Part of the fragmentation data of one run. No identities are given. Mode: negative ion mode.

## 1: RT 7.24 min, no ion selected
{"mzs": [564.4538, 550.4157, 565.6039, 646.6041, 557.4233, 651.5001, 595.0833, 600.6673, 593.7516, 606.7531, 647.3366, 636.5000, 551.4742, 613.4167, 556.3333, 648.9167],
 "intensities": [999, 617, 253, 131, 98, 62, 61, 52, 47, 33, 32, 19, 18, 17, 12, 11]}

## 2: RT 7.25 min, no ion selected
{"mzs": [564.4611, 550.4730, 551.5910, 565.5893, 646.7500, 647.5854, 563.5016],
 "intensities": [999, 770, 76, 57, 40, 21, 17]}

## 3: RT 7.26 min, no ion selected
{"mzs": [564.4493, 550.3293, 647.3333, 565.3745, 673.5000, 588.6667, 579.6667, 646.7360, 566.7130, 589.4167, 664.5856, 571.5032, 551.2500, 577.5833, 537.5010, 593.5622, 648.4167],
 "intensities": [999, 811, 246, 198, 191, 135, 96, 89, 68, 40, 38, 37, 36, 33, 26, 18, 10]}

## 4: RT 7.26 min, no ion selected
{"mzs": [564.4686, 550.3940, 646.8422, 551.5555, 566.3034, 537.3172, 565.2864, 542.5837, 634.5105, 663.1681, 592.5374, 536.7520, 644.6716, 647.8364, 678.5135, 556.2500, 691.5000],
 "intensities": [999, 756, 329, 240, 167, 121, 107, 67, 64, 47, 44, 33, 27, 25, 19, 18, 12]}

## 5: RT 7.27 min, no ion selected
{"mzs": [564.4061, 550.4239, 565.5665, 551.3043, 513.2092, 646.5415, 527.2599, 647.7754, 536.1697, 648.5833, 621.8333, 657.5008, 542.5000, 515.5879, 592.7500, 553.2500, 567.5038, 620.5190],
 "intensities": [999, 677, 361, 167, 125, 120, 93, 42, 41, 38, 28, 24, 23, 22, 19, 18, 18, 16]}

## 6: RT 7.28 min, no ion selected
{"mzs": [564.4708, 550.3726, 551.7906, 579.1679, 601.2502, 646.5201, 632.5859, 644.8333, 620.6671, 565.6415, 607.6669, 573.1667, 688.5833, 635.4365, 536.6667, 571.0833, 584.1667, 648.7014],
 "intensities": [999, 459, 174, 93, 77, 76, 75, 70, 67, 64, 45, 31, 31, 29, 25, 25, 21, 19]}

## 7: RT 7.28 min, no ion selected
{"mzs": [564.4312, 550.5482, 565.3785, 551.6420, 646.5773, 566.1680, 630.3333, 537.2916, 541.2500, 647.8333],
 "intensities": [999, 587, 232, 199, 144, 109, 63, 60, 20, 16]}

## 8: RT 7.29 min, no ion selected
{"mzs": [564.3590, 550.5822, 565.5102, 592.7513, 646.7785, 551.6592, 644.7509, 552.3340, 612.4167, 566.5000, 589.2500, 677.0833, 647.5004, 556.2500, 536.5000],
 "intensities": [999, 646, 289, 121, 58, 45, 42, 42, 39, 36, 34, 25, 23, 22, 18]}

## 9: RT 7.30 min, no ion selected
{"mzs": [564.5305, 550.4142, 565.4749, 647.7537, 552.5863, 617.2545, 634.4176, 646.9242, 551.6234, 668.5875, 511.6667, 567.4167],
 "intensities": [999, 798, 564, 202, 94, 90, 85, 73, 65, 55, 44, 27]}

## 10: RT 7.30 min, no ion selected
{"mzs": [564.4548, 550.3986, 565.5369, 551.6310, 646.5324, 551.0837, 648.8333, 647.8333, 662.8333, 592.2500, 562.2504, 673.5839, 639.2500, 592.8333, 593.7500, 582.3333],
 "intensities": [999, 475, 467, 324, 197, 122, 115, 105, 69, 67, 66, 66, 30, 24, 14, 11]}

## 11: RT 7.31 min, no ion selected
{"mzs": [550.4853, 564.4632, 565.4263, 551.2874, 551.9990, 646.7574, 644.4184, 647.8517],
 "intensities": [999, 689, 463, 167, 138, 124, 64, 14]}

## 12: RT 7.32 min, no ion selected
{"mzs": [564.4949, 550.4581, 565.6198, 647.6360, 554.4181, 646.4963, 551.5263, 566.5022, 553.2500],
 "intensities": [999, 787, 176, 151, 148, 56, 55, 40, 33]}

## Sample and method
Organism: Mus musculus
Instrument: TSQ Altis
Preparation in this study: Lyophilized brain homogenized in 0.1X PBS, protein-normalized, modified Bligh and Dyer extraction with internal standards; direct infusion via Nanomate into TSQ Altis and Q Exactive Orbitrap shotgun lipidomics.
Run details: material: cerebrum (brain); treatment: control diet (OpenStandard Diet); chromatography: None (Direct infusion); sample source: Cerebrum
Project: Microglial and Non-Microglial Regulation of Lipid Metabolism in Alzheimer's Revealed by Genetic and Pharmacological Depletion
